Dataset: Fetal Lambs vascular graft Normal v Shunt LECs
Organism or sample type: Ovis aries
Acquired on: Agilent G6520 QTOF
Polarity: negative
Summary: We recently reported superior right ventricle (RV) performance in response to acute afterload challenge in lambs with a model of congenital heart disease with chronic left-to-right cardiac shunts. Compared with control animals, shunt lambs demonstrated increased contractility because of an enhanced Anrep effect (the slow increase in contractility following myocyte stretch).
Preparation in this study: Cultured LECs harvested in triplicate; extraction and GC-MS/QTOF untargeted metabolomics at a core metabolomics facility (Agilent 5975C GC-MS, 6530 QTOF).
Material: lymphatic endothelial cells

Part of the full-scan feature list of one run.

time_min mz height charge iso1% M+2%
24.04 258.922 4.0e3 - - -
24.04 234.919 1.8e3 - - -
24.05 235.021 2.2e3 - - -
24.05 410.855 1.7e3 - - -
24.07 276.945 1.9e3 - - -
24.35 223.021 1.7e3 - - -
24.37 234.920 1.7e3 - - -
24.40 440.863 2.1e3 - - -
24.47 194.882 1.8e3 - - -
24.54 518.849 2.3e3 - - -
24.54 438.852 1.9e3 - - -
24.57 235.025 2.2e3 - - -
24.59 136.936 7.0e3 - - -
24.60 258.920 4.5e3 - - -
24.62 358.877 1.8e3 - - -
24.65 473.844 2.3e3 - - -
24.67 156.946 2.6e3 - - -
24.70 440.867 2.2e3 - - -
24.72 414.863 3.6e3 - - -
24.72 335.901 3.2e3 - - -
24.72 578.814 2.6e3 - - -
24.80 196.882 1.9e3 - - -
24.85 436.862 1.7e3 - - -
24.92 397.863 4.0e3 - - -
24.94 294.888 1.8e3 - - -
24.97 235.023 2.3e3 - - -
24.97 274.880 1.9e3 - - -
25.04 338.896 2.5e3 - - -
25.07 234.920 1.9e3 - - -
25.15 207.067 4.0e3 - - -
25.17 116.962 2.7e3 - - -
25.17 244.965 2.3e3 - - -
25.17 594.775 1.6e3 - - -
25.27 235.022 2.3e3 - - -
25.29 174.955 3.7e3 - - -
25.29 605.997 2.1e3 - - -
25.29 293.890 1.7e3 - - -
25.35 194.938 3.3e3 - - -
25.37 173.957 3.7e3 - - -
25.39 193.027 1.7e3 - - -
25.40 194.879 2.5e3 - - -
25.44 456.831 3.5e3 1 34 -
25.44 235.024 2.2e3 - - -
25.44 436.858 2.1e3 - - -
25.47 473.845 2.4e3 - - -
25.54 274.880 1.8e3 - - -
25.55 154.947 2.4e4 - - -
25.59 232.924 8.4e3 - - -
25.60 240.969 5.3e3 1 8 -
25.67 186.974 2.0e3 - - -
25.69 370.868 2.3e3 1 35 -
25.72 398.862 3.0e3 - - -
25.74 172.957 3.0e4 - - -
25.75 281.248 6.0e3 - - -
25.75 156.946 2.8e3 - - -
25.77 207.009 5.6e3 - - -
25.77 352.855 2.8e3 - - -
25.79 396.863 1.2e4 - - -
25.80 179.014 4.2e3 - - -
25.80 279.232 3.4e3 1 24 -
25.80 216.925 1.8e3 - - -
25.87 176.929 1.7e3 - - -
25.87 216.922 1.6e3 - - -
25.89 254.901 2.5e3 - - -
25.90 414.863 3.3e3 - - -
25.90 436.859 2.2e3 - - -
25.92 955.970 7.3e3 1 27 -
25.92 337.897 3.4e3 - - -
25.92 235.027 2.6e3 - - -
25.92 605.996 2.1e3 1 20 -
25.94 982.995 1.5e4 - - -
25.94 263.035 8.0e3 - - -
25.94 192.884 2.2e3 - - -
25.94 908.052 1.8e3 - - -
25.95 221.024 1.2e4 - - -
25.95 217.002 3.8e3 - - -
25.95 223.022 2.0e3 - - -
25.97 806.987 7.4e3 - - -
25.97 310.901 2.7e3 - - -
25.97 706.993 1.9e3 - - -
25.97 234.920 1.8e3 - - -
25.97 410.855 1.8e3 - - -
25.97 59.014 1.7e3 - - -
25.99 474.841 8.9e3 - - -
25.99 395.867 3.2e3 - - -
25.99 476.839 2.9e3 - - -
26.00 292.891 6.5e3 - - -
26.00 440.863 2.4e3 - - -
26.00 780.027 1.8e3 - - -
26.02 438.854 2.3e3 - - -
26.04 235.024 2.5e3 - - -
26.04 265.033 1.8e3 - - -
26.05 412.827 3.4e3 - - -
26.05 155.947 3.3e3 - - -
26.07 193.022 1.8e3 - - -
26.09 175.043 8.8e3 - - -
26.09 475.841 3.4e3 - - -
26.09 408.860 1.7e3 - - -
26.10 957.968 2.9e3 - - -
26.10 535.808 1.9e3 - - -
